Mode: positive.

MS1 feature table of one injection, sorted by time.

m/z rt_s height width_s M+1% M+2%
950.488 156 2.6e3 2 - -
642.335 156 2.6e3 3 - -
710.504 157 1.2e4 3 - -
827.757 157 1.2e4 2 - -
448.190 157 9.5e3 3 69 -
516.288 157 7.2e3 2 - -
924.872 157 6.0e3 3 - -
782.736 157 5.0e3 3 - -
770.400 157 4.9e3 3 75 -
660.486 157 4.8e3 3 - -
621.817 157 4.5e3 2 - -
782.576 157 4.5e3 2 - -
670.777 157 3.9e3 3 - -
671.209 157 3.4e3 3 - -
594.314 157 3.1e3 3 - -
642.483 157 3.1e3 2 - -
587.183 157 3.0e3 2 - -
453.728 157 2.8e3 2 - -
594.186 157 2.8e3 3 - -
621.948 157 2.7e3 2 - -
428.903 157 2.6e3 3 - -
691.352 157 2.5e3 2 61 -
399.522 157 6.4e3 2 53 -
367.539 157 3.5e3 3 67 -
384.202 157 3.5e3 2 69 -
299.893 157 2.7e3 10 - -
573.813 157 2.6e3 3 - -
373.215 157 6.6e3 2 45 -
494.952 157 4.4e3 3 - -
429.237 157 3.5e3 3 - -
177.139 157 3.0e3 5 - -
392.688 157 2.8e3 2 - -
574.498 158 3.0e3 2 - -
574.695 158 2.9e3 2 - -
409.210 158 2.8e3 3 - -
508.768 158 2.7e3 3 - -
442.590 158 2.7e3 2 - -
491.599 158 2.7e3 3 85 -
383.227 158 2.7e3 3 - -
456.848 158 6.3e3 2 - -
457.048 158 4.4e3 2 - -
570.805 158 4.3e3 2 - -
343.235 158 3.1e3 2 - -
490.444 158 2.8e3 2 - -
490.849 158 2.8e3 2 - -
129.979 158 2.6e3 3 - -
574.293 158 2.6e3 3 - -
456.648 158 5.3e3 3 - -
677.350 158 4.9e3 3 - -
490.645 158 3.8e3 2 - -
790.243 158 3.7e3 3 84 -
593.187 158 2.8e3 2 - -
733.845 158 2.7e3 2 105 -
612.801 158 2.6e3 2 89 -
677.639 159 4.5e3 3 - -
790.419 159 4.4e3 2 - -
592.939 159 3.9e3 2 - -
790.071 159 3.3e3 2 93 -
592.810 159 3.1e3 2 51 -
461.751 159 5.1e3 2 45 -
494.774 159 4.4e3 3 - -
677.779 159 4.1e3 2 - -
282.907 159 3.5e3 23 - -
366.900 159 5.6e3 2 65 -
402.699 159 4.1e3 3 - -
585.811 159 2.7e3 2 - -
549.848 159 2.6e3 2 55 -
388.254 160 1.5e4 2 16 -
393.210 160 1.5e4 2 - -
371.226 160 7.9e3 2 23 -
325.207 160 3.7e3 2 46 -
391.948 160 3.6e3 2 - -
487.307 160 2.9e3 2 - -
593.907 160 1.0e4 2 - -
594.106 160 9.3e3 2 - -
494.274 160 8.0e3 2 - -
458.255 160 7.3e3 3 63 -
593.705 160 6.7e3 2 19 -
594.306 160 5.6e3 3 - -
495.258 160 4.4e3 2 - -
742.132 160 4.3e3 3 66 -
495.093 160 3.4e3 3 56 -
359.496 160 3.1e3 2 54 -
594.514 160 3.0e3 2 - -
449.937 160 2.9e3 3 - -
519.765 160 1.1e4 2 56 -
494.020 160 8.2e3 3 57 -
658.352 160 5.4e3 2 90 -
706.081 160 3.7e3 3 - -
706.232 160 3.6e3 2 - -
741.881 160 3.3e3 2 125 -
602.810 160 3.0e3 2 86 -
394.229 160 2.6e3 3 - -
585.602 161 5.9e3 2 79 -
368.698 161 3.8e3 2 - -
593.319 161 3.7e3 2 - -
823.599 161 2.8e3 2 - -
706.367 161 2.7e3 3 - -
823.764 161 2.7e3 3 - -
699.357 161 6.8e3 3 53 -
